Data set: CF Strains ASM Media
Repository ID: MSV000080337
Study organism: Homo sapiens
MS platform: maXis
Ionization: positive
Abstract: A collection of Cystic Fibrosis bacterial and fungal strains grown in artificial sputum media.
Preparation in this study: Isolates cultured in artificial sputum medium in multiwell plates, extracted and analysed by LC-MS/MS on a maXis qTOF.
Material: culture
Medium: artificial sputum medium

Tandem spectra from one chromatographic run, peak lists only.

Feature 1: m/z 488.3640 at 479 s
121.0996 Th, 0.323
142.9864 Th, 0.206
191.0333 Th, 0.217
251.0478 Th, 0.296
282.1009 Th, 0.317
311.2533 Th, 0.291
315.1970 Th, 0.212
319.1372 Th, 0.227
347.2146 Th, 0.296
367.0321 Th, 0.365
378.3370 Th, 0.249
399.3134 Th, 0.238
445.2721 Th, 0.238
488.3665 Th, 1.000

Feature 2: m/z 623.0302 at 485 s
265.2769 Th, 0.279
275.0964 Th, 0.302
289.9603 Th, 0.274
353.3190 Th, 0.330
395.9594 Th, 0.288
414.9911 Th, 0.293
415.9757 Th, 0.274
439.4153 Th, 0.503
455.9825 Th, 0.382
475.9931 Th, 0.433
477.9821 Th, 0.340
540.0046 Th, 0.861
558.0100 Th, 0.270
623.0339 Th, 1.000

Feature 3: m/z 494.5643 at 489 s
123.1115 Th, 0.108
125.0579 Th, 0.094
140.0657 Th, 0.089
164.9353 Th, 0.090
210.1582 Th, 0.152
243.2818 Th, 0.090
256.2660 Th, 0.089
264.1301 Th, 0.092
268.2842 Th, 0.110
282.1907 Th, 0.113
283.1532 Th, 0.099
377.2625 Th, 0.144
406.3106 Th, 0.117
494.5673 Th, 1.000

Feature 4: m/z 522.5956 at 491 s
95.0837 Th, 0.076
104.1037 Th, 0.076
109.1052 Th, 0.082
197.0835 Th, 0.076
207.1748 Th, 0.100
270.3195 Th, 0.093
298.3455 Th, 0.158
299.3506 Th, 0.120
400.4141 Th, 0.079
409.2732 Th, 0.085
438.0821 Th, 0.078
486.1827 Th, 0.080
492.3074 Th, 0.073
522.6005 Th, 1.000

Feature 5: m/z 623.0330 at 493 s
138.0498 Th, 0.326
144.9252 Th, 0.288
147.1183 Th, 0.321
171.1101 Th, 0.284
191.0688 Th, 0.284
413.9772 Th, 0.442
439.4060 Th, 0.279
455.9851 Th, 0.302
475.9965 Th, 0.307
477.9957 Th, 0.321
521.8882 Th, 0.279
540.0109 Th, 0.470
558.0144 Th, 0.558
623.0302 Th, 1.000

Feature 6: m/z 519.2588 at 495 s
149.1360 Th, 0.140
155.1528 Th, 0.121
199.1062 Th, 0.161
207.2034 Th, 0.128
239.1079 Th, 0.130
270.3203 Th, 0.212
298.3058 Th, 0.107
298.3425 Th, 0.224
307.1123 Th, 0.114
353.2929 Th, 0.107
364.1685 Th, 0.124
397.3491 Th, 0.112
516.3898 Th, 0.135
519.2595 Th, 1.000

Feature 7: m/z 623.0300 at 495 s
56.0405 Th, 0.507
229.0329 Th, 0.448
243.1112 Th, 0.456
250.1789 Th, 0.419
250.9719 Th, 0.426
251.2995 Th, 0.441
270.3333 Th, 0.551
353.9508 Th, 0.448
354.0275 Th, 0.471
453.4166 Th, 0.580
491.2977 Th, 0.434
540.0010 Th, 0.948
558.0157 Th, 0.750
623.0302 Th, 1.000

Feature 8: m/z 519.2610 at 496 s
123.0762 Th, 0.085
139.1122 Th, 0.095
215.1090 Th, 0.088
227.1925 Th, 0.076
239.1172 Th, 0.079
251.1357 Th, 0.085
307.1025 Th, 0.086
333.3230 Th, 0.089
334.3457 Th, 0.106
363.1672 Th, 0.085
389.2794 Th, 0.082
451.7378 Th, 0.083
517.5514 Th, 0.079
519.2594 Th, 1.000

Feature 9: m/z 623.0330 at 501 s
190.9753 Th, 0.320
214.7767 Th, 0.264
264.2678 Th, 0.505
271.3343 Th, 0.310
287.9483 Th, 0.449
303.9594 Th, 0.278
353.9528 Th, 0.306
393.9692 Th, 0.486
414.9708 Th, 0.292
457.9919 Th, 0.449
477.9885 Th, 0.528
540.0044 Th, 1.000
551.3045 Th, 0.334
623.0326 Th, 0.769

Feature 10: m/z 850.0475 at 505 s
99.0810 Th, 0.116
127.0172 Th, 0.116
138.0521 Th, 0.103
184.0727 Th, 0.290
186.0744 Th, 0.233
192.9473 Th, 0.106
215.1731 Th, 0.105
258.0946 Th, 0.108
313.2797 Th, 0.103
399.3804 Th, 0.103
519.2577 Th, 0.147
792.6324 Th, 0.134
807.9973 Th, 1.000
809.0106 Th, 0.279

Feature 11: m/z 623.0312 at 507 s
184.0747 Th, 0.561
250.9246 Th, 0.285
264.2748 Th, 0.601
311.3019 Th, 0.285
352.9511 Th, 0.311
365.1280 Th, 0.289
399.3288 Th, 0.281
403.7502 Th, 0.324
415.9703 Th, 0.412
456.9928 Th, 0.329
475.9782 Th, 0.351
477.9896 Th, 0.346
540.0032 Th, 1.000
623.0378 Th, 0.965

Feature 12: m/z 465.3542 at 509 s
102.0901 Th, 0.333
123.1093 Th, 0.150
167.1780 Th, 0.145
180.9439 Th, 0.160
184.0751 Th, 0.140
194.9239 Th, 0.155
225.0732 Th, 0.153
311.2929 Th, 0.305
328.3269 Th, 0.158
353.2245 Th, 0.212
368.3508 Th, 1.000
412.3670 Th, 0.158
463.3423 Th, 0.153
465.3509 Th, 0.909

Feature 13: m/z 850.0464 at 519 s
77.8797 Th, 0.101
184.0735 Th, 0.503
185.0756 Th, 0.184
186.0816 Th, 0.115
204.0933 Th, 0.125
478.3206 Th, 0.103
533.3485 Th, 0.106
578.5211 Th, 0.116
794.5891 Th, 0.101
808.0027 Th, 1.000
809.0052 Th, 0.111
810.0050 Th, 0.146
846.7015 Th, 0.183
847.6735 Th, 0.138

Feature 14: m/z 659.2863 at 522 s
136.0577 Th, 0.140
144.0626 Th, 0.103
266.3055 Th, 0.116
296.2288 Th, 0.107
301.1277 Th, 0.098
337.0187 Th, 0.110
365.1299 Th, 0.122
405.2973 Th, 0.133
495.2801 Th, 0.123
521.4476 Th, 0.120
582.2446 Th, 0.118
628.9128 Th, 0.122
638.2967 Th, 0.123
659.2836 Th, 1.000

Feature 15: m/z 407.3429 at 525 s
149.0293 Th, 0.134
163.1469 Th, 0.118
165.0848 Th, 0.111
173.8697 Th, 0.120
184.0721 Th, 0.531
184.1372 Th, 0.127
209.0905 Th, 0.097
240.2435 Th, 0.120
264.2697 Th, 0.274
264.3150 Th, 0.132
265.2654 Th, 0.231
272.1996 Th, 0.101
280.2141 Th, 0.113
407.3404 Th, 1.000

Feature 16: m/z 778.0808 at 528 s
116.0797 Th, 0.094
124.9967 Th, 0.125
145.0999 Th, 0.096
146.9819 Th, 0.313
184.0731 Th, 1.000
185.0715 Th, 0.221
199.0528 Th, 0.093
264.2729 Th, 0.105
385.2763 Th, 0.171
387.2955 Th, 0.093
591.5263 Th, 0.093
633.5892 Th, 0.168
693.9953 Th, 0.147
723.5355 Th, 0.100

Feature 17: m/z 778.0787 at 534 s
125.0054 Th, 0.116
146.9813 Th, 0.146
171.1232 Th, 0.093
184.0737 Th, 1.000
242.2876 Th, 0.148
332.7847 Th, 0.096
342.3018 Th, 0.096
599.5047 Th, 0.119
614.4926 Th, 0.094
693.9908 Th, 0.262
721.4760 Th, 0.097
723.4991 Th, 0.113
736.0248 Th, 0.101
763.4689 Th, 0.098

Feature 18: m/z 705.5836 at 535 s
123.1160 Th, 0.065
160.1169 Th, 0.077
184.0730 Th, 1.000
185.0796 Th, 0.131
247.1292 Th, 0.074
253.9378 Th, 0.082
359.0330 Th, 0.066
545.3517 Th, 0.076
555.5045 Th, 0.071
563.4977 Th, 0.081
591.5058 Th, 0.068
605.5573 Th, 0.100
623.4193 Th, 0.083
703.5400 Th, 0.092

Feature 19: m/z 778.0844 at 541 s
102.9125 Th, 0.093
127.0352 Th, 0.093
146.9824 Th, 0.342
184.0730 Th, 1.000
185.0772 Th, 0.131
274.1149 Th, 0.116
307.2538 Th, 0.095
536.5118 Th, 0.109
575.5015 Th, 0.119
599.5013 Th, 0.099
693.9928 Th, 0.261
723.5018 Th, 0.157
737.0352 Th, 0.099
774.6923 Th, 0.121

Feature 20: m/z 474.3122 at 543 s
85.0713 Th, 0.134
127.0866 Th, 0.115
172.1569 Th, 0.115
208.1199 Th, 0.132
250.0656 Th, 0.785
251.0640 Th, 0.226
259.9629 Th, 0.115
288.1353 Th, 0.111
306.1267 Th, 0.804
307.1243 Th, 0.153
362.1866 Th, 1.000
363.1869 Th, 0.363
471.3309 Th, 0.118
471.3674 Th, 0.249

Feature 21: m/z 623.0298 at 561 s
124.0904 Th, 0.177
144.0697 Th, 0.189
252.2706 Th, 0.263
256.2646 Th, 0.180
257.1851 Th, 0.183
264.2697 Th, 0.448
294.9061 Th, 0.209
393.9740 Th, 0.189
477.9922 Th, 0.437
540.0042 Th, 0.348
559.0012 Th, 0.180
619.4936 Th, 0.189
620.3696 Th, 0.177
623.0310 Th, 1.000

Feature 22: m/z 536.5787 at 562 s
107.9681 Th, 0.107
219.2069 Th, 0.140
237.9657 Th, 0.102
256.2678 Th, 0.163
270.2482 Th, 0.132
271.3168 Th, 0.111
281.2919 Th, 0.102
282.2822 Th, 0.301
283.2853 Th, 0.179
284.3283 Th, 0.118
301.2932 Th, 0.107
424.2955 Th, 0.123
495.2805 Th, 0.150
536.5800 Th, 1.000

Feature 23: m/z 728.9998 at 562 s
50.9034 Th, 0.047
117.0901 Th, 0.048
123.8315 Th, 0.049
184.0730 Th, 1.000
200.1200 Th, 0.053
210.1120 Th, 0.059
215.1416 Th, 0.075
244.1753 Th, 0.050
247.8262 Th, 0.066
349.2653 Th, 0.048
447.3037 Th, 0.049
589.5674 Th, 0.082
685.4316 Th, 0.051
726.6158 Th, 0.049

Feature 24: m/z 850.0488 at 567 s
184.0727 Th, 0.542
185.0823 Th, 0.118
186.1195 Th, 0.130
305.9808 Th, 0.189
359.0399 Th, 0.149
466.5254 Th, 0.133
579.4918 Th, 0.122
782.5657 Th, 0.143
807.9997 Th, 1.000
808.1234 Th, 0.165
809.0048 Th, 0.133
811.5078 Th, 0.118
846.5912 Th, 0.130
850.0608 Th, 0.185

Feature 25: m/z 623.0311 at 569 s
97.0965 Th, 0.262
125.9954 Th, 0.325
184.0718 Th, 0.283
256.2647 Th, 0.279
264.2666 Th, 0.878
265.2690 Th, 0.486
393.9740 Th, 0.494
455.9893 Th, 0.333
475.9840 Th, 0.439
477.9821 Th, 0.380
540.0035 Th, 1.000
541.0397 Th, 0.300
574.3926 Th, 0.262
623.0275 Th, 0.983

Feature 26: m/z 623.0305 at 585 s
116.0689 Th, 0.313
209.9650 Th, 0.269
252.2685 Th, 0.345
257.1946 Th, 0.353
264.2681 Th, 0.872
265.2686 Th, 0.438
282.2783 Th, 0.490
475.9902 Th, 0.369
517.3248 Th, 0.273
540.0060 Th, 1.000
558.0148 Th, 0.289
621.4102 Th, 0.353
621.4518 Th, 0.305
623.0352 Th, 0.578

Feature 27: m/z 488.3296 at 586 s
89.0664 Th, 0.074
133.0624 Th, 0.099
144.0816 Th, 0.080
267.1786 Th, 0.071
305.1306 Th, 0.228
361.1944 Th, 0.771
362.1960 Th, 0.115
417.2516 Th, 1.000
418.2613 Th, 0.208
473.3156 Th, 0.594
474.3240 Th, 0.112
485.2971 Th, 0.075
485.4436 Th, 0.075
486.4869 Th, 0.076

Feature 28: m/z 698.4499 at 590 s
87.0424 Th, 0.304
145.0885 Th, 0.117
184.0743 Th, 1.000
200.1218 Th, 0.552
203.1283 Th, 0.256
230.1381 Th, 0.114
258.1635 Th, 0.127
359.2038 Th, 0.144
417.2485 Th, 0.183
647.4036 Th, 0.131
694.6450 Th, 0.163
695.6155 Th, 0.163
696.6069 Th, 0.155
698.4497 Th, 0.932

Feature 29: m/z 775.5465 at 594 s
117.0926 Th, 0.872
118.0922 Th, 0.373
175.1311 Th, 0.788
184.0746 Th, 0.791
186.1242 Th, 1.000
215.1450 Th, 0.566
233.1748 Th, 0.913
244.1635 Th, 0.383
291.2134 Th, 0.501
489.3105 Th, 0.453
693.9991 Th, 0.473
736.0649 Th, 0.434
772.6028 Th, 0.595
773.6093 Th, 0.379

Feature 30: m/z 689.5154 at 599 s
109.0967 Th, 0.082
164.0085 Th, 0.083
205.1111 Th, 0.090
265.1743 Th, 0.079
309.2743 Th, 0.120
365.1505 Th, 0.087
571.5660 Th, 0.084
577.5093 Th, 0.084
647.0242 Th, 0.109
674.5081 Th, 0.107
686.4290 Th, 0.188
686.4434 Th, 0.111
686.5352 Th, 0.099
689.5183 Th, 1.000

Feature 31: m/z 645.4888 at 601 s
90.9770 Th, 0.073
104.1178 Th, 0.075
121.1059 Th, 0.084
133.0830 Th, 0.102
177.1296 Th, 0.081
179.1752 Th, 0.077
215.1613 Th, 0.119
253.2663 Th, 0.077
264.2643 Th, 0.191
280.2603 Th, 0.097
283.2901 Th, 0.073
628.5856 Th, 0.073
643.4689 Th, 0.076
645.4918 Th, 1.000

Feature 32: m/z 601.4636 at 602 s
95.0855 Th, 0.089
106.0577 Th, 0.085
177.1213 Th, 0.082
249.1485 Th, 0.066
272.2005 Th, 0.066
284.2880 Th, 0.097
286.3193 Th, 0.080
376.2049 Th, 0.141
377.1964 Th, 0.094
415.2581 Th, 0.070
441.3328 Th, 0.076
501.4968 Th, 0.066
599.4459 Th, 0.103
601.4656 Th, 1.000

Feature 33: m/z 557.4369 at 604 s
100.0111 Th, 0.098
107.9681 Th, 0.098
112.0418 Th, 0.094
129.0685 Th, 0.120
242.1696 Th, 0.109
264.2720 Th, 0.121
291.2003 Th, 0.126
313.1800 Th, 0.089
387.2360 Th, 0.109
402.2932 Th, 0.088
495.4167 Th, 0.089
554.6417 Th, 0.115
555.4565 Th, 0.128
557.4378 Th, 1.000

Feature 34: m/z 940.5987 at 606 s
199.1341 Th, 0.240
306.9853 Th, 0.315
473.2516 Th, 0.210
564.2425 Th, 0.214
581.2205 Th, 0.227
583.2350 Th, 0.192
622.2772 Th, 0.188
637.2924 Th, 0.349
751.4921 Th, 0.201
774.5090 Th, 0.258
879.7441 Th, 0.210
932.0111 Th, 0.188
937.6075 Th, 0.345
940.5980 Th, 1.000

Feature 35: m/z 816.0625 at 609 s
117.0930 Th, 0.186
184.0724 Th, 1.000
185.0784 Th, 0.170
186.1236 Th, 0.208
215.1413 Th, 0.156
233.1722 Th, 0.311
264.2690 Th, 0.106
616.5920 Th, 0.123
634.6138 Th, 0.148
673.6272 Th, 0.108
796.6628 Th, 0.278
813.6078 Th, 0.114
813.6766 Th, 0.193
816.0629 Th, 0.161

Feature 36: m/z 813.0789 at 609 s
117.0881 Th, 0.396
157.1016 Th, 0.282
175.1341 Th, 0.360
184.0729 Th, 1.000
186.1232 Th, 0.230
215.1425 Th, 0.219
291.2205 Th, 0.158
302.2121 Th, 0.184
331.2324 Th, 0.139
545.3651 Th, 0.173
619.6138 Th, 0.152
634.6073 Th, 0.182
796.6562 Th, 0.224
810.5986 Th, 0.363

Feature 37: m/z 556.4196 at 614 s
96.0826 Th, 0.207
118.0843 Th, 0.147
121.1059 Th, 0.149
139.1121 Th, 0.163
242.1376 Th, 0.166
257.2617 Th, 0.151
274.1601 Th, 0.382
283.2619 Th, 1.000
305.2430 Th, 0.212
385.1837 Th, 0.161
429.2522 Th, 0.180
545.3696 Th, 0.151
553.6485 Th, 0.151
556.4154 Th, 0.322

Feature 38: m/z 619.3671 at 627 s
120.0800 Th, 0.400
190.8985 Th, 0.445
215.1148 Th, 0.490
262.2532 Th, 0.439
264.2624 Th, 0.961
411.3023 Th, 0.387
477.9817 Th, 0.749
540.0109 Th, 0.781
574.4501 Th, 0.452
604.6326 Th, 0.432
617.3585 Th, 0.419
617.3980 Th, 0.400
617.5041 Th, 0.542
619.3660 Th, 1.000

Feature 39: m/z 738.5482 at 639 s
120.9652 Th, 0.097
164.0102 Th, 0.128
184.0717 Th, 0.374
185.0790 Th, 0.231
313.2696 Th, 0.156
341.2174 Th, 0.113
480.5083 Th, 0.119
537.3038 Th, 0.101
599.5031 Th, 0.199
619.5200 Th, 0.188
697.4661 Th, 0.153
735.4575 Th, 0.191
736.4582 Th, 0.160
738.5479 Th, 1.000

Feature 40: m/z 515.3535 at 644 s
105.0714 Th, 0.172
144.1032 Th, 0.130
176.0678 Th, 0.148
256.2585 Th, 0.157
259.1528 Th, 0.134
310.0161 Th, 0.157
363.7790 Th, 0.123
369.2132 Th, 0.130
381.8011 Th, 0.139
394.2762 Th, 0.134
418.9936 Th, 0.132
449.3580 Th, 0.134
469.3101 Th, 0.125
515.3507 Th, 1.000

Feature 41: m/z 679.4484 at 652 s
197.0360 Th, 0.215
265.1034 Th, 0.194
453.4716 Th, 0.221
493.2454 Th, 0.255
505.4089 Th, 0.197
551.3170 Th, 0.282
605.3786 Th, 1.000
606.3779 Th, 0.267
608.3936 Th, 0.209
648.6642 Th, 0.188
661.4286 Th, 0.267
676.6283 Th, 0.188
677.4015 Th, 0.955
677.4791 Th, 0.221

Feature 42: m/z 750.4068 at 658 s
86.1049 Th, 0.119
184.0738 Th, 0.225
239.2341 Th, 0.112
472.9582 Th, 0.100
489.5943 Th, 0.098
573.3884 Th, 0.104
588.5429 Th, 0.109
589.5078 Th, 0.114
605.5460 Th, 0.153
692.6051 Th, 0.111
709.3799 Th, 1.000
710.3853 Th, 0.454
711.3807 Th, 0.867
712.3777 Th, 0.251

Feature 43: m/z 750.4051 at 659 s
120.0017 Th, 0.079
133.0878 Th, 0.083
157.1223 Th, 0.096
164.0063 Th, 0.094
184.0766 Th, 0.118
278.7553 Th, 0.089
331.2201 Th, 0.087
647.4323 Th, 0.087
709.3826 Th, 1.000
709.4739 Th, 0.108
710.3815 Th, 0.500
711.3801 Th, 0.471
712.3796 Th, 0.216
713.3900 Th, 0.115

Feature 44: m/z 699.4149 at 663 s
109.0990 Th, 0.091
115.0797 Th, 0.113
157.1217 Th, 0.076
184.0743 Th, 0.338
217.0758 Th, 0.106
242.2877 Th, 0.084
247.2480 Th, 0.077
311.2900 Th, 0.080
477.0916 Th, 0.098
603.1970 Th, 0.081
695.6325 Th, 0.081
696.6836 Th, 0.087
697.6000 Th, 0.102
699.4147 Th, 1.000

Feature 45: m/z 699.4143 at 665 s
124.9957 Th, 0.081
132.1035 Th, 0.081
133.0855 Th, 0.088
158.9594 Th, 0.077
184.0722 Th, 0.335
203.1320 Th, 0.092
311.2180 Th, 0.082
311.2908 Th, 0.127
337.2673 Th, 0.078
605.5181 Th, 0.077
631.4606 Th, 0.099
675.1703 Th, 0.080
696.6251 Th, 0.085
699.4116 Th, 1.000

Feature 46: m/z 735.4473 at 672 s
87.8644 Th, 0.150
135.0766 Th, 0.125
136.0069 Th, 0.123
175.1460 Th, 0.135
184.0741 Th, 1.000
223.1302 Th, 0.131
235.1533 Th, 0.127
261.1569 Th, 0.116
283.2639 Th, 0.183
484.1514 Th, 0.137
497.2742 Th, 0.331
575.5092 Th, 0.183
732.4398 Th, 0.127
735.4486 Th, 0.441

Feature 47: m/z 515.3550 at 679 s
101.0738 Th, 0.115
144.0987 Th, 0.148
180.0815 Th, 0.133
252.8748 Th, 0.115
257.2590 Th, 0.127
265.0715 Th, 0.109
283.2690 Th, 0.109
312.2888 Th, 0.135
331.1805 Th, 0.131
364.3654 Th, 0.119
421.3902 Th, 0.111
471.7922 Th, 0.121
512.3422 Th, 0.115
515.3507 Th, 1.000

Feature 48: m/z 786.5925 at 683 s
115.0754 Th, 0.107
164.0055 Th, 0.099
177.1234 Th, 0.095
184.0725 Th, 1.000
194.9989 Th, 0.094
283.2705 Th, 0.107
293.2056 Th, 0.114
445.0077 Th, 0.099
530.3098 Th, 0.099
543.4981 Th, 0.112
625.5055 Th, 0.106
648.4875 Th, 0.184
724.4793 Th, 0.095
786.5853 Th, 0.152

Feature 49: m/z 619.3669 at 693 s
100.1147 Th, 0.273
123.1182 Th, 0.254
125.1047 Th, 0.292
133.1017 Th, 0.316
250.1697 Th, 0.306
264.2628 Th, 0.383
310.3280 Th, 0.292
347.3219 Th, 0.258
380.7457 Th, 0.268
476.0067 Th, 0.292
515.3279 Th, 0.278
594.3976 Th, 0.302
616.5740 Th, 0.254
619.3661 Th, 1.000

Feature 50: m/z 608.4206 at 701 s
87.0483 Th, 0.092
166.0954 Th, 0.106
195.1602 Th, 0.097
200.8636 Th, 0.090
261.1679 Th, 0.098
270.3208 Th, 0.108
278.2812 Th, 0.092
310.3178 Th, 0.090
341.1925 Th, 0.095
381.3863 Th, 0.100
418.9211 Th, 0.094
492.4052 Th, 0.095
605.2840 Th, 0.094
608.4185 Th, 1.000

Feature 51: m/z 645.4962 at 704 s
96.0925 Th, 0.133
133.0833 Th, 0.111
208.9211 Th, 0.089
250.9155 Th, 0.091
264.2685 Th, 0.091
284.2986 Th, 0.103
474.3118 Th, 0.091
475.3045 Th, 0.092
576.4917 Th, 0.096
608.4190 Th, 1.000
642.6039 Th, 0.088
643.4053 Th, 0.091
643.4745 Th, 0.089
643.5314 Th, 0.118

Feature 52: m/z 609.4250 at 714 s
135.0048 Th, 0.384
166.0977 Th, 0.360
175.1353 Th, 0.261
217.0785 Th, 0.242
241.1687 Th, 0.332
284.2916 Th, 0.298
353.2817 Th, 0.265
482.5217 Th, 0.298
553.2995 Th, 0.289
567.9368 Th, 0.270
590.4683 Th, 0.251
606.3152 Th, 0.298
607.3077 Th, 0.294
609.4208 Th, 1.000

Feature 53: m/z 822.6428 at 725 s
87.0447 Th, 0.123
116.9791 Th, 0.099
172.2018 Th, 0.114
179.1705 Th, 0.096
184.0728 Th, 0.103
185.0829 Th, 0.101
211.1050 Th, 0.118
215.1707 Th, 0.105
275.2357 Th, 0.101
292.2198 Th, 0.096
479.3092 Th, 0.101
739.5289 Th, 0.097
811.9747 Th, 0.097
822.6396 Th, 1.000

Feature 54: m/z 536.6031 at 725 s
228.2249 Th, 0.134
256.2769 Th, 0.196
257.2727 Th, 0.140
265.0102 Th, 0.142
270.3202 Th, 0.216
281.2953 Th, 0.162
281.3238 Th, 0.140
282.2840 Th, 0.287
283.3178 Th, 0.226
284.3037 Th, 0.178
300.3080 Th, 0.182
481.2478 Th, 0.136
534.5621 Th, 0.152
536.6065 Th, 1.000

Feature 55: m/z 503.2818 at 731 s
183.0625 Th, 0.132
184.8879 Th, 0.130
264.0688 Th, 0.135
300.9451 Th, 0.132
388.2879 Th, 0.132
399.2419 Th, 0.149
435.2907 Th, 0.125
457.2776 Th, 0.147
458.2848 Th, 0.147
474.8449 Th, 0.156
500.5142 Th, 0.173
501.3862 Th, 0.142
501.4752 Th, 0.121
503.2790 Th, 1.000

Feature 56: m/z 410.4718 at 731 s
88.9915 Th, 0.122
125.1357 Th, 0.120
154.1566 Th, 0.129
217.1284 Th, 0.114
262.9717 Th, 0.131
310.3524 Th, 0.110
312.3587 Th, 0.101
318.0476 Th, 0.114
326.3433 Th, 0.086
343.2108 Th, 0.090
348.3636 Th, 0.099
353.1063 Th, 0.131
371.1600 Th, 0.099
410.4713 Th, 1.000

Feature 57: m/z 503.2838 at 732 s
145.0977 Th, 0.134
168.0712 Th, 0.120
225.1121 Th, 0.130
256.9051 Th, 0.120
271.1349 Th, 0.136
357.1822 Th, 0.132
394.4086 Th, 0.147
399.2298 Th, 0.165
415.2346 Th, 0.126
457.2746 Th, 0.291
481.3081 Th, 0.134
501.3953 Th, 0.157
501.4621 Th, 0.124
503.2783 Th, 1.000

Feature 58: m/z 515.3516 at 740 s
130.1641 Th, 0.117
134.0366 Th, 0.149
175.0355 Th, 0.183
179.1409 Th, 0.112
212.1022 Th, 0.115
256.2583 Th, 0.213
258.2673 Th, 0.147
312.2569 Th, 0.112
330.7969 Th, 0.147
469.3179 Th, 0.135
512.5717 Th, 0.115
513.1428 Th, 0.117
513.5076 Th, 0.156
515.3525 Th, 1.000

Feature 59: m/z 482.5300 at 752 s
130.1596 Th, 0.095
228.2395 Th, 0.112
235.1350 Th, 0.095
241.2738 Th, 0.093
256.2969 Th, 0.200
257.3098 Th, 0.092
260.9513 Th, 0.099
265.0227 Th, 0.103
282.3178 Th, 0.130
462.4605 Th, 0.099
465.5263 Th, 0.172
480.5487 Th, 1.000
480.6512 Th, 0.137
482.5325 Th, 0.467

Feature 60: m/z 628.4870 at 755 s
135.0050 Th, 0.068
177.0136 Th, 0.073
191.1267 Th, 0.078
245.2299 Th, 0.067
258.8236 Th, 0.080
449.3417 Th, 0.072
537.2401 Th, 0.075
560.4990 Th, 1.000
560.5714 Th, 0.096
561.5080 Th, 0.194
561.6308 Th, 0.080
562.5215 Th, 0.190
625.2820 Th, 0.064
626.3140 Th, 0.077

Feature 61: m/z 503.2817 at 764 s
135.0879 Th, 0.137
155.0660 Th, 0.112
162.0568 Th, 0.127
168.0426 Th, 0.108
199.0220 Th, 0.118
203.0864 Th, 0.122
242.9964 Th, 0.114
280.0974 Th, 0.103
450.4625 Th, 0.152
457.2708 Th, 0.437
458.2776 Th, 0.118
500.5137 Th, 0.160
501.5198 Th, 0.101
503.2790 Th, 1.000

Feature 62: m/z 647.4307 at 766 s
122.0398 Th, 0.103
139.0701 Th, 0.119
159.1023 Th, 0.134
252.2676 Th, 0.290
264.2666 Th, 1.000
265.2749 Th, 0.251
277.1447 Th, 0.105
280.3026 Th, 0.109
282.2764 Th, 0.233
283.2791 Th, 0.255
299.9805 Th, 0.105
351.1295 Th, 0.132
606.8837 Th, 0.123
647.4351 Th, 0.458

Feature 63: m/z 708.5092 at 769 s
167.1163 Th, 0.104
253.1084 Th, 0.104
440.2065 Th, 0.131
495.2651 Th, 0.299
496.2695 Th, 0.109
497.2735 Th, 0.104
551.3260 Th, 1.000
552.3293 Th, 0.163
559.8243 Th, 0.108
592.5014 Th, 0.140
607.3909 Th, 0.534
608.3958 Th, 0.248
663.4541 Th, 0.614
664.4539 Th, 0.217

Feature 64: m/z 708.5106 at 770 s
439.2025 Th, 0.106
495.2652 Th, 0.606
496.2731 Th, 0.185
551.3273 Th, 0.662
552.3290 Th, 0.167
553.3387 Th, 0.121
607.3913 Th, 1.000
608.3929 Th, 0.697
608.4896 Th, 0.117
609.3928 Th, 0.127
663.4515 Th, 0.731
664.4542 Th, 0.359
665.4554 Th, 0.290
705.4286 Th, 0.106

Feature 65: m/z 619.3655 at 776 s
137.0728 Th, 0.140
365.3879 Th, 0.145
381.0204 Th, 0.148
424.9794 Th, 0.222
469.3073 Th, 0.156
506.4162 Th, 0.185
508.5503 Th, 0.142
514.5433 Th, 0.153
540.0003 Th, 0.150
573.3600 Th, 0.229
582.3759 Th, 0.150
602.4686 Th, 0.269
615.9609 Th, 0.222
619.3649 Th, 1.000

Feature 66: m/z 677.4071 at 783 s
286.8478 Th, 0.043
439.2022 Th, 0.127
495.2655 Th, 0.563
496.2686 Th, 0.176
551.3281 Th, 1.000
552.3333 Th, 0.186
552.4392 Th, 0.042
607.3917 Th, 0.824
608.2793 Th, 0.050
608.3945 Th, 0.244
656.1631 Th, 0.047
663.4547 Th, 0.453
664.4547 Th, 0.153
677.4003 Th, 0.333

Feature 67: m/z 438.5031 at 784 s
81.0694 Th, 0.117
87.0427 Th, 0.103
98.8852 Th, 0.106
118.8784 Th, 0.073
132.9914 Th, 0.101
214.2614 Th, 0.095
215.2606 Th, 0.085
242.2824 Th, 0.100
284.2949 Th, 0.078
335.7646 Th, 0.073
353.1845 Th, 0.070
378.2050 Th, 0.085
436.3611 Th, 0.073
438.5000 Th, 1.000

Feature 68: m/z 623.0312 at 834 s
293.1845 Th, 0.149
353.9529 Th, 0.155
367.7665 Th, 0.160
393.9690 Th, 0.233
413.9812 Th, 0.274
415.9779 Th, 0.162
455.9863 Th, 0.297
474.7011 Th, 0.141
476.9975 Th, 0.172
477.9879 Th, 0.335
540.0040 Th, 0.761
541.0085 Th, 0.403
558.0103 Th, 0.338
623.0267 Th, 1.000
